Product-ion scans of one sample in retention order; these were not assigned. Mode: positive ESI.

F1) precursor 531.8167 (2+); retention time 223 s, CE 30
strong (>30%): 133.0858
medium (5-30%): 177.1120 111.0440 195.1226 155.0700 239.1495 113.0597 137.0595 199.0962 151.0963

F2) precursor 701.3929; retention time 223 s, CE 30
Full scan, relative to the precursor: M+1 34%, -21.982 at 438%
strong (>30%): 701.3919
weak (<5%): 77.9336

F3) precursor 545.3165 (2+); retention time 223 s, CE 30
strong (>30%): 133.0858
medium (5-30%): 177.1120 155.0700 137.0596 199.0962 195.1218 131.0701 287.1493 243.1221 151.0961

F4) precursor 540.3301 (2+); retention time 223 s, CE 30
strong (>30%): 133.0859
medium (5-30%): 177.1120 195.1228 239.1488 155.0701 215.1390 199.0961 243.1220 131.0703 283.1755

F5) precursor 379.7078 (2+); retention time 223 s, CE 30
strong (>30%): 89.0596 118.0862 217.1334 133.0858 245.1288 227.1023 143.1178 102.0548
medium (5-30%): 268.1651 344.1812

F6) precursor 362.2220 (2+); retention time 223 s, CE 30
strong (>30%): 89.0596 133.0858
medium (5-30%): 80.0544 102.0674 124.0806 87.0440 177.1120
weak (<5%): 90.0630 146.0937 155.0991

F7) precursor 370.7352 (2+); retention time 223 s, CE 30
strong (>30%): 89.0596 133.0857
medium (5-30%): 102.0674 80.0543 177.1122 124.0805 87.0440
weak (<5%): 155.0988 146.0936 90.0628

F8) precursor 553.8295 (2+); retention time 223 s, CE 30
strong (>30%): 133.0858 326.2073
medium (5-30%): 229.1546 177.1120 327.2087 155.0703 195.1239 200.1391 239.1490 137.0594

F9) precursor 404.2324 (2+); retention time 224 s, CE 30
strong (>30%): 89.0596 133.0858 87.0439
medium (5-30%): 99.0439 122.0649 111.0439 155.0701 144.0780 177.1120 129.0544

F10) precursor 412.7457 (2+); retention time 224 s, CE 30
strong (>30%): 89.0596 133.0858 87.0440
medium (5-30%): 99.0440 111.0440 122.0649 155.0701 177.1120 144.0780 166.0912

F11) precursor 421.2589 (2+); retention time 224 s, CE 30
strong (>30%): 89.0596 133.0858
medium (5-30%): 99.0440 177.1119 155.0703 111.0440 122.0648 144.0781 131.0702 166.0908

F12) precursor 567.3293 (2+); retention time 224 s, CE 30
strong (>30%): 133.0859
medium (5-30%): 177.1122 155.0701 137.0595 131.0702 195.1223 199.0965 287.1487 239.1483
weak (<5%): 243.1218

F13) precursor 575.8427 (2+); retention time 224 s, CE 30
strong (>30%): 133.0858
medium (5-30%): 177.1121 155.0700 195.1228 239.1486 137.0597 131.0701 287.1482 243.1235 283.1746

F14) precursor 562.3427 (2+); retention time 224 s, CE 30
strong (>30%): 133.0858
medium (5-30%): 177.1119 195.1228 155.0703 239.1479 131.0701 283.1758 134.0896 243.1222 199.0964

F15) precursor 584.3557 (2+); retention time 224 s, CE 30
strong (>30%): 133.0859
medium (5-30%): 177.1121 155.0703 195.1225 239.1489 243.1223 131.0702 199.0964 137.0597 287.1495

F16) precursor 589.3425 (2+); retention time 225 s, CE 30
strong (>30%): 133.0859
medium (5-30%): 177.1121 155.0700 137.0597 131.0702 199.0956 195.1219 243.1230 134.0893 175.0962

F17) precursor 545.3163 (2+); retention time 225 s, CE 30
strong (>30%): 133.0858
medium (5-30%): 177.1120 134.0895 155.0700 131.0703 137.0597 239.1494
weak (<5%): 195.1227 151.0968 263.1389

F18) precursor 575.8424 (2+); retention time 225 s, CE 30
strong (>30%): 133.0858
medium (5-30%): 177.1121 155.0701 239.1491 195.1226 137.0593 131.0703 151.0965 283.1745 243.1217

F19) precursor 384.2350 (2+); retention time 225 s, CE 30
strong (>30%): 89.0596 133.0858
medium (5-30%): 102.0674 124.0806 87.0440 177.1120
weak (<5%): 146.0937 90.0630 155.0988 131.0701

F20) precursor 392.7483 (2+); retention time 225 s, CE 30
strong (>30%): 89.0597 133.0859
medium (5-30%): 102.0675 177.1122 124.0806 87.0441
weak (<5%): 155.0988 146.0937 131.0703 134.0894

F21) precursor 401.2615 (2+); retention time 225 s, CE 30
strong (>30%): 89.0597 133.0859
medium (5-30%): 177.1121 102.0674 124.0806 155.0989 87.0440 146.0941 221.1380
weak (<5%): 131.0701

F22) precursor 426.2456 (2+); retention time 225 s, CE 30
strong (>30%): 133.0858 99.0440
medium (5-30%): 122.0649 111.0439 155.0701 144.0779 177.1120 129.0547 131.0703 166.0909

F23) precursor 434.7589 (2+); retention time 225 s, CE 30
strong (>30%): 133.0858
medium (5-30%): 99.0439 111.0441 177.1117 155.0702 144.0781 122.0648 131.0703 129.0548 166.0912

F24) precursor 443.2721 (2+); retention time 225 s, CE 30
strong (>30%): 133.0859
medium (5-30%): 99.0440 177.1121 111.0441 155.0704 144.0779 122.0650 175.0964 131.0703 166.0912

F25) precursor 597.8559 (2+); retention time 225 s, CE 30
strong (>30%): 133.0859
medium (5-30%): 177.1121 155.0700 239.1487 195.1229 131.0703 137.0594 199.0965 283.1752
weak (<5%): 243.1226

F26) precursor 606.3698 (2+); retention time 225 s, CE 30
strong (>30%): 133.0859
medium (5-30%): 177.1122 155.0703 239.1490 195.1229 131.0702 283.1756 137.0596 134.0891 199.0965

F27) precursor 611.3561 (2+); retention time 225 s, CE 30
strong (>30%): 133.0859
medium (5-30%): 177.1120 155.0701 137.0596 131.0702 199.0965 287.1507
weak (<5%): 195.1227 243.1228 134.0894

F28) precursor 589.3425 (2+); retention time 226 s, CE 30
strong (>30%): 133.0859
medium (5-30%): 177.1121 134.0893 155.0704 137.0596 131.0701 175.0961
weak (<5%): 199.0962 195.1228 239.1489

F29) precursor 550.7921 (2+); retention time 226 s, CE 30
strong (>30%): 230.1133 337.2234
medium (5-30%): 365.2187 136.0756 235.1438 213.0869 183.1492 217.1334 252.1341 155.0817

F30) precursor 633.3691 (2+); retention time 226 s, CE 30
strong (>30%): 133.0858
medium (5-30%): 177.1120 155.0699 137.0595 239.1490
weak (<5%): 243.1235 175.0965 199.0963 134.0895 331.1751

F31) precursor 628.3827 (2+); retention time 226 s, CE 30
strong (>30%): 133.0858
medium (5-30%): 177.1120 155.0698 195.1226 239.1489 137.0597 243.1224 131.0701 199.0965 283.1747

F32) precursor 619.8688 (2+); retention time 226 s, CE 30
strong (>30%): 133.0858
medium (5-30%): 177.1121 155.0702 137.0597 239.1482 195.1225 131.0703 199.0965 243.1223
weak (<5%): 287.1487

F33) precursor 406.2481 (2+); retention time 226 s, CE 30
strong (>30%): 89.0596 133.0858
medium (5-30%): 102.0674 124.0806 87.0440 177.1119
weak (<5%): 90.0629 155.0987 146.0934 131.0701

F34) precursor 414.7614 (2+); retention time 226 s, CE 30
strong (>30%): 89.0596 133.0858
medium (5-30%): 102.0674 177.1119 124.0806 87.0440
weak (<5%): 146.0936 155.0990 131.0705 90.0628

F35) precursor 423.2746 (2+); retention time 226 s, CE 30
strong (>30%): 89.0597 133.0859
medium (5-30%): 177.1120 102.0674 124.0807 155.0988 146.0938
weak (<5%): 221.1384 90.0630 134.0897

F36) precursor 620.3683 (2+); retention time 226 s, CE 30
strong (>30%): 133.0858
medium (5-30%): 177.1119 239.1484 155.0700 137.0599 131.0700 195.1216 283.1744 199.0970
weak (<5%): 134.0896

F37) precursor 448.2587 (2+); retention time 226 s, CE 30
strong (>30%): 133.0859 99.0440
medium (5-30%): 122.0649 111.0440 144.0780 155.0703 177.1119 129.0547 131.0702 100.0522

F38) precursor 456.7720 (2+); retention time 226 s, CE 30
strong (>30%): 133.0858
medium (5-30%): 99.0440 177.1119 111.0441 155.0700 122.0649 131.0703 144.0778 129.0545 173.0802

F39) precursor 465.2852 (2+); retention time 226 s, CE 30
strong (>30%): 133.0859
medium (5-30%): 177.1120 99.0440 111.0441 155.0704 144.0783 129.0545 122.0649 175.0971 131.0704

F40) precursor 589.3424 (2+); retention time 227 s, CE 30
strong (>30%): 133.0859
medium (5-30%): 177.1121 155.0698 131.0699 195.1222 137.0597 134.0896 239.1491
weak (<5%): 175.0962 199.0966

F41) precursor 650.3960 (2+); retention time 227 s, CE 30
strong (>30%): 177.1121 155.0700 239.1491
medium (5-30%): 195.1229 137.0597 199.0966 243.1231 175.0965 283.1754 287.1493

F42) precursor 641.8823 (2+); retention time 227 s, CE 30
strong (>30%): 177.1121 155.0699 137.0594 195.1229
medium (5-30%): 239.1485 283.1748 199.0958 175.0962 287.1482 243.1229

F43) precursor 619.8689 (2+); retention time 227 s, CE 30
strong (>30%): 133.0858
medium (5-30%): 177.1120 155.0704 283.1755 137.0591 239.1482 195.1231 131.0703
weak (<5%): 134.0896 331.1742

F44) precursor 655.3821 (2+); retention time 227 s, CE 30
strong (>30%): 177.1121 155.0704 137.0597
medium (5-30%): 199.0958 195.1221 243.1229 287.1488 331.1749 239.1479 175.0965

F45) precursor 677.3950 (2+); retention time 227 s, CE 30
strong (>30%): 177.1123 155.0702
medium (5-30%): 195.1225 175.0967 199.0963 375.2015 287.1494 239.1482 283.1769 226.9291

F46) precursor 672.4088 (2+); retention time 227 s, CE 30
strong (>30%): 177.1121 155.0703 239.1488
medium (5-30%): 199.0965 283.1745 175.0967 195.1229 243.1227 327.2020 287.1497

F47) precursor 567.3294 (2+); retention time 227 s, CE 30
strong (>30%): 133.0859
medium (5-30%): 177.1121 134.0890 131.0702 155.0698 137.0598
weak (<5%): 195.1227 239.1492 151.0967 175.0966

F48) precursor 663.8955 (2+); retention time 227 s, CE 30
strong (>30%): 177.1123 155.0701
medium (5-30%): 239.1489 195.1228 283.1750 302.1503 243.1237 199.0975 287.1497 175.0964

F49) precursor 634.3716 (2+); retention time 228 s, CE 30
strong (>30%): 133.0858
medium (5-30%): 177.1119 134.0893 137.0596 155.0706 195.1218
weak (<5%): 175.0961 239.1490 243.1234 199.0964

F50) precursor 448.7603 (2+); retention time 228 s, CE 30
strong (>30%): 133.0858 99.0439
medium (5-30%): 122.0649 111.0441 155.0701 177.1115 144.0779 131.0710 129.0547 166.0913

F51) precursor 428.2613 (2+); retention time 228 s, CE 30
strong (>30%): 133.0858 102.0674
medium (5-30%): 124.0806 177.1119 146.0935 155.0988
weak (<5%): 131.0706 90.0632 134.0896 102.5692

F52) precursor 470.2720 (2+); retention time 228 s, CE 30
strong (>30%): 133.0859 99.0441
medium (5-30%): 122.0650 111.0441 177.1120 155.0702 144.0780 129.0549 131.0703 100.0522

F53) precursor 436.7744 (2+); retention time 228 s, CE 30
strong (>30%): 133.0858
medium (5-30%): 102.0674 177.1119 124.0806 155.0988
weak (<5%): 146.0937 131.0703 134.0896 175.0964 117.0911

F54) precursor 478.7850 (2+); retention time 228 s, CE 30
strong (>30%): 133.0858
medium (5-30%): 177.1121 111.0440 155.0701 122.0650 131.0702 144.0778 129.0547 113.0597 166.0908

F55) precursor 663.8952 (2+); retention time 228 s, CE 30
strong (>30%): 177.1119 239.1495 155.0705
medium (5-30%): 195.1227 283.1752 175.0964 243.1240 287.1492 327.2025 415.2538

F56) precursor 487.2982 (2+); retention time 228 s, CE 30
strong (>30%): 133.0859
medium (5-30%): 177.1121 111.0440 155.0701 131.0702 122.0650 144.0784 113.0595 175.0966 173.0799

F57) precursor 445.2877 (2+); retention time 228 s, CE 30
strong (>30%): 133.0858
medium (5-30%): 177.1120 102.0673 124.0806 155.0990 146.0934
weak (<5%): 199.1251 134.0895 221.1385 131.0705

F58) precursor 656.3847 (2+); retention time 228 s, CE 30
strong (>30%): 177.1120 155.0700 137.0596
medium (5-30%): 175.0950 195.1226 178.1152 199.0958 243.1228 239.1486 157.0857

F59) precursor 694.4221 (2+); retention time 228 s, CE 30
strong (>30%): 177.1120 155.0701
medium (5-30%): 239.1485 283.1750 195.1220 243.1238 175.0971 199.0955 287.1491 331.1764

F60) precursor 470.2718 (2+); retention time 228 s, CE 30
strong (>30%): 133.0858 99.0440
medium (5-30%): 111.0441 122.0650 177.1119 155.0699 144.0778 131.0703 129.0545 134.0894

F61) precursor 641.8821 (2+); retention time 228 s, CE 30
strong (>30%): 177.1121 155.0703 239.1494 195.1228
medium (5-30%): 137.0598 283.1728 199.0965 134.0894 175.0966 327.2008

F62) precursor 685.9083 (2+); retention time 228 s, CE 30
strong (>30%): 177.1120 155.0702
medium (5-30%): 283.1753 239.1490 199.0962 195.1230 175.0968 243.1223 287.1493 327.2010

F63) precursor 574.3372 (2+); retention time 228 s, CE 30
strong (>30%): 133.0859
medium (5-30%): 177.1119 155.0701 137.0595 215.1387 131.0706 195.1229 199.0964 239.1495
weak (<5%): 151.0967

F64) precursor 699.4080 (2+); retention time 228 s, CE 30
strong (>30%): 177.1121 155.0704
medium (5-30%): 175.0963 195.1219 239.1492 287.1492 199.0968 243.1231 331.1749 419.2283

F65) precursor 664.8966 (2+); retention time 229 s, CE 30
strong (>30%): 177.1120 155.0704
medium (5-30%): 239.1492 195.1225 283.1748 175.0965 327.2026 243.1227 199.0965 178.1153

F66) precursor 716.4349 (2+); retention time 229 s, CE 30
strong (>30%): 177.1121 155.0701
medium (5-30%): 239.1489 283.1752 175.0966 327.2014 287.1490 195.1219 221.1382 243.1227

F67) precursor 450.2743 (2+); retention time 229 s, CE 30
strong (>30%): 133.0859 102.0675
medium (5-30%): 124.0806 177.1120 155.0986 146.0943 134.0890
weak (<5%): 131.0706 102.5694 111.0731

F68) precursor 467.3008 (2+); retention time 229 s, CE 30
strong (>30%): 133.0859
medium (5-30%): 177.1120 102.0674 124.0807 155.0989 131.0702
weak (<5%): 146.0933 221.1379 134.0888 199.1252

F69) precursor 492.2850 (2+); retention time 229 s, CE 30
strong (>30%): 133.0859
medium (5-30%): 111.0441 122.0649 177.1119 155.0703 144.0782 131.0702 129.0544 113.0598 117.0910

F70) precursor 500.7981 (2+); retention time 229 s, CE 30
strong (>30%): 133.0858
medium (5-30%): 177.1121 111.0441 155.0704 122.0648 131.0701 144.0780 129.0547 113.0599 175.0964

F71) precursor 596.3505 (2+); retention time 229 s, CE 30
strong (>30%): 133.0858
medium (5-30%): 177.1119 155.0702 137.0596 199.0967 131.0702 195.1225
weak (<5%): 239.1490 151.0966 175.0967

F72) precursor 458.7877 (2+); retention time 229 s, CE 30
strong (>30%): 133.0858
medium (5-30%): 177.1120 102.0674 124.0805 146.0934 155.0984
weak (<5%): 131.0700 134.0892 117.0910 175.0968

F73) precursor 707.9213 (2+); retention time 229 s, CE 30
strong (>30%): 177.1120 155.0704
medium (5-30%): 239.1484 283.1758 175.0964 287.1490 199.0966 195.1229 327.2005 371.2263

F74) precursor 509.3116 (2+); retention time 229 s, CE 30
strong (>30%): 133.0858
medium (5-30%): 177.1121 111.0440 155.0699 131.0703 122.0652 113.0594 166.0907 144.0783 175.0959

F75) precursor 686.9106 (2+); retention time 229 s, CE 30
strong (>30%): 177.1121 155.0693
medium (5-30%): 283.1750 239.1488 195.1231 175.0968 178.1158 243.1235 327.2016 226.9384

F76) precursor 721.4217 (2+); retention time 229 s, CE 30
strong (>30%): 177.1120 155.0703
medium (5-30%): 239.1481 175.0962 199.0965 287.1492 195.1227 243.1233 419.2287 375.2019

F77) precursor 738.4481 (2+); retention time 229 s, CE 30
strong (>30%): 177.1121 155.0703
medium (5-30%): 175.0964 283.1753 239.1491 195.1225 327.2016 199.0965 287.1501 157.0855

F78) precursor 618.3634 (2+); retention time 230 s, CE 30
strong (>30%): 133.0858
medium (5-30%): 177.1122 155.0702 137.0594 131.0702 195.1223 199.0964
weak (<5%): 239.1498 175.0962 151.0962

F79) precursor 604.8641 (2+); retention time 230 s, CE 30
strong (>30%): 133.0858
medium (5-30%): 177.1120 155.0701 195.1223 131.0703 137.0598 239.1493 175.0961 199.0966 283.1751

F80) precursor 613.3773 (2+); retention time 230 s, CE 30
strong (>30%): 133.0859
medium (5-30%): 177.1120 243.1345 259.0923 197.1283 354.1655 195.1228 155.0704 241.0818 239.1492

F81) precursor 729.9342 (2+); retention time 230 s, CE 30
strong (>30%): 177.1120 155.0703
medium (5-30%): 327.2005 175.0964 283.1751 239.1488 195.1220 221.1375 199.0954 287.1490

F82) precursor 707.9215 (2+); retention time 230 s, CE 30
strong (>30%): 177.1120
medium (5-30%): 155.0699 283.1738 239.1483 195.1227 178.1160 175.0967 243.1233 199.0960 226.9391

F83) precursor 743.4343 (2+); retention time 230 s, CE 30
strong (>30%): 177.1121 155.0702
medium (5-30%): 175.0964 199.0961 287.1481 331.1747 195.1232 375.2023 243.1226 283.1754

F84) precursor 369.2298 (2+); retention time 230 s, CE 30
strong (>30%): 89.0597 133.0859 80.0544 102.0674
medium (5-30%): 124.0807 87.0440 177.1116
weak (<5%): 146.0935 155.0992 90.0634

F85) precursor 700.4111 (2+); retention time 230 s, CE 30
strong (>30%): 177.1120
medium (5-30%): 155.0701 195.1226 199.0972 239.1485 287.1490 178.1150 175.0970 151.0966 283.1747

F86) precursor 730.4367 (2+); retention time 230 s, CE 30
strong (>30%): 177.1122 155.0702
medium (5-30%): 283.1749 239.1499 175.0961 195.1219 327.2021 199.0964 371.2288 221.1379

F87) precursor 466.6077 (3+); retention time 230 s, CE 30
strong (>30%): 177.1122
medium (5-30%): 155.0990 155.0704 195.1222 239.1488 175.0964 151.0970 263.1390 221.1376 283.1755

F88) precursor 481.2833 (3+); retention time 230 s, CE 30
strong (>30%): 177.1121
medium (5-30%): 155.0990 239.1492 195.1224 221.1379 175.0963 151.0959 155.0702 226.9287 178.1157

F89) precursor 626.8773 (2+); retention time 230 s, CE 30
strong (>30%): 133.0859
medium (5-30%): 177.1122 155.0701 239.1487 195.1228 137.0598 131.0701 199.0964 243.1225 283.1756

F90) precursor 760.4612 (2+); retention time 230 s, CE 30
strong (>30%): 177.1121
medium (5-30%): 283.1755 155.0703 239.1488 195.1220 175.0959 199.0957 243.1215 327.2002 221.1376

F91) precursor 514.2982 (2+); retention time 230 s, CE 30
strong (>30%): 133.0859
medium (5-30%): 177.1121 111.0440 155.0702 144.0778 122.0651 131.0702 166.0910 113.0595 129.0548

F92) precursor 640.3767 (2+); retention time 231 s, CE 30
strong (>30%): 133.0859
medium (5-30%): 177.1122 155.0702 137.0597 199.0963 239.1496
weak (<5%): 195.1223 151.0966 175.0960 243.1220

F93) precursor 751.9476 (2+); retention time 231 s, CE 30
strong (>30%): 177.1122 155.0704
medium (5-30%): 239.1494 283.1748 175.0966 327.2017 195.1223 331.1738 199.0966 287.1506

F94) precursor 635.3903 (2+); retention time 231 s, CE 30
strong (>30%): 133.0859
medium (5-30%): 177.1122 155.0703 239.1484 195.1221 175.0967 137.0594 199.0955 134.0893
weak (<5%): 283.1757

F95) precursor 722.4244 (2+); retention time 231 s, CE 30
strong (>30%): 177.1123
medium (5-30%): 155.0702 175.0964 239.1476 195.1228 287.1496 199.0963 178.1152 283.1771 221.1382

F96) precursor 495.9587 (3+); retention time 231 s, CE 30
strong (>30%): 177.1123
medium (5-30%): 195.1226 155.0706 239.1490 175.0968 283.1754 151.0968 199.0958 243.1225 181.0864

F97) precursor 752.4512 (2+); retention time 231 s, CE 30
strong (>30%): 177.1121
medium (5-30%): 283.1750 239.1495 175.0961 155.0711 221.1379 199.0970 327.2009 195.1229 243.1226

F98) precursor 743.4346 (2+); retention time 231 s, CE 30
strong (>30%): 177.1122 155.0702
medium (5-30%): 175.0968 178.1161 195.1232 199.0966 283.1759 239.1495 243.1231 287.1485

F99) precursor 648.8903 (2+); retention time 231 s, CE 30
strong (>30%): 177.1121 155.0703 195.1223 137.0597 239.1491 175.0960
medium (5-30%): 283.1754 199.0960 327.2010 243.1224

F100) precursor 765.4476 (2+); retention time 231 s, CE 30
strong (>30%): 177.1120 155.0700
medium (5-30%): 175.0959 199.0955 195.1227 239.1475 157.0855 221.1386 243.1226 283.1764

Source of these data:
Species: Lacticaseibacillus casei
MS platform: Thermo Orbitrap Exploris 120
Run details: time: 2 hours; medium: MRS; treatment: hydrogen peroxide oxidative stress; genotype: evolved strain; dose: 1.5 mM; method: positive ion mode, reversed phase; material: bacterial cells
Title: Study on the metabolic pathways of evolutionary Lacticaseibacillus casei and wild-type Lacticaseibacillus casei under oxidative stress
